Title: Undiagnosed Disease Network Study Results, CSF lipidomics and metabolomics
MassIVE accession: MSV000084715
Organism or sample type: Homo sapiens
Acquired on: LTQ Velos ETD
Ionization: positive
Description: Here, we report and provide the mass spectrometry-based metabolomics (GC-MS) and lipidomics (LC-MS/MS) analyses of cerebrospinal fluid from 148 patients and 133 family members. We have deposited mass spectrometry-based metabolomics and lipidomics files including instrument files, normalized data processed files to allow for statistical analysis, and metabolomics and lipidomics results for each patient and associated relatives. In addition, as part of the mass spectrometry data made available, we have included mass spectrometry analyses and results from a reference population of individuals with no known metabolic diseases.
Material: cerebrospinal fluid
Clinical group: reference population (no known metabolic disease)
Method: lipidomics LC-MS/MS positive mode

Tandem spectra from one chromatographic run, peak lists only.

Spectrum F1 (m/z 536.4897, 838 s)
strong: 133.0863; 239.1497
medium: 177.1126
weak: 151.0970; 195.1233; 281.0529; 379.3065

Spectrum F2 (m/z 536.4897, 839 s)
strong: 379.3338
medium: 239.1495; 519.3817
weak: 133.1188; 273.3183; 380.0610; 527.6887

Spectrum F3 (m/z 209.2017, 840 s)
strong: 191.1208
medium: 139.1082; 149.1000; 167.1451; 192.2126
weak: 109.1386; 112.9311; 123.1524; 124.1611; 133.0887; 135.0649; 153.0788; 163.1888

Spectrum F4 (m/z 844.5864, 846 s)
strong: 788.5508
medium: 408.4478; 626.3931; 644.3968; 759.5027; 787.3409; 826.5779
weak: 251.1787; 255.0737; 268.3350; 298.3570; 322.1848; 409.4044; 438.2429; 509.5115; 511.1273; 532.4608; 572.6895; 588.3663; 600.1773; 627.0194; 638.5250; 700.6357; 712.5056; 732.6519; 756.3474; 762.3056; 763.4277; 765.6752; 768.5577; 772.9439; 784.7226; 786.2023; 818.0389; 827.7228; 835.7044

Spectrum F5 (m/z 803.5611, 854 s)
strong: 219.1637; 220.1707; 786.5988
medium: 785.8691
weak: 203.0742; 204.2103; 221.1500; 560.2292; 561.2784; 562.3442; 618.3522; 729.4709; 730.5439; 783.5018; 784.7062

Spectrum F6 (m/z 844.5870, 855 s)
strong: 844.5863
medium: 408.3323; 644.4205; 759.2799
weak: 464.3518; 476.2399; 481.2823; 484.3566; 502.7167; 520.8254; 546.5751; 561.6171; 564.2786; 582.1478; 605.3666; 626.4324; 665.2313; 675.3388; 686.0156; 721.5022; 752.8776; 754.2611; 755.0222; 780.9052; 784.4175; 785.7125; 786.4382; 787.3852; 800.4067; 805.8207; 808.4464; 809.5137; 813.3384; 826.6306; 827.3676; 835.6328

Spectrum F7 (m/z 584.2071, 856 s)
strong: 237.0801; 239.0767
medium: 238.0807
weak: 311.0988; 312.1004; 313.0966

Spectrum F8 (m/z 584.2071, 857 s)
strong: 535.1733
medium: 237.1144
weak: 238.0901; 239.0710; 373.1111; 534.4828

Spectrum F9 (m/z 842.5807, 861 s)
strong: 757.3099; 782.8470
medium: 353.3768; 359.1815; 452.2455; 479.4662; 496.3782; 524.4966; 584.6323; 586.5806; 603.5277; 670.4272; 676.5488; 691.5114; 693.1545; 741.3140; 742.1907; 744.1913; 754.6995; 758.1042; 778.8376; 782.1600; 784.5938; 785.2916; 786.4509; 798.5552; 805.0920; 806.4540; 814.9340; 820.2813; 824.2331; 825.3680; 826.0629
weak: 488.2662; 799.7559; 813.1887

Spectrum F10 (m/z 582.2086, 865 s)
strong: 533.1010
medium: 237.0625
weak: 311.1347; 371.1022; 564.4788; 565.3976

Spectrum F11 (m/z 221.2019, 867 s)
strong: 203.1269
medium: 161.1983; 179.2272; 204.1688
weak: 111.0181; 113.0664; 125.1431; 133.0632; 135.1454; 147.1670; 151.1249; 159.1809; 163.1523; 177.1823; 193.2033; 202.2108

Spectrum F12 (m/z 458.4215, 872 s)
strong: 458.4279
medium: 325.2982
weak: 156.1319; 174.1215; 326.1834; 373.2046; 398.1874; 399.1836; 400.2236; 423.0288; 440.4202; 441.2683; 449.9042
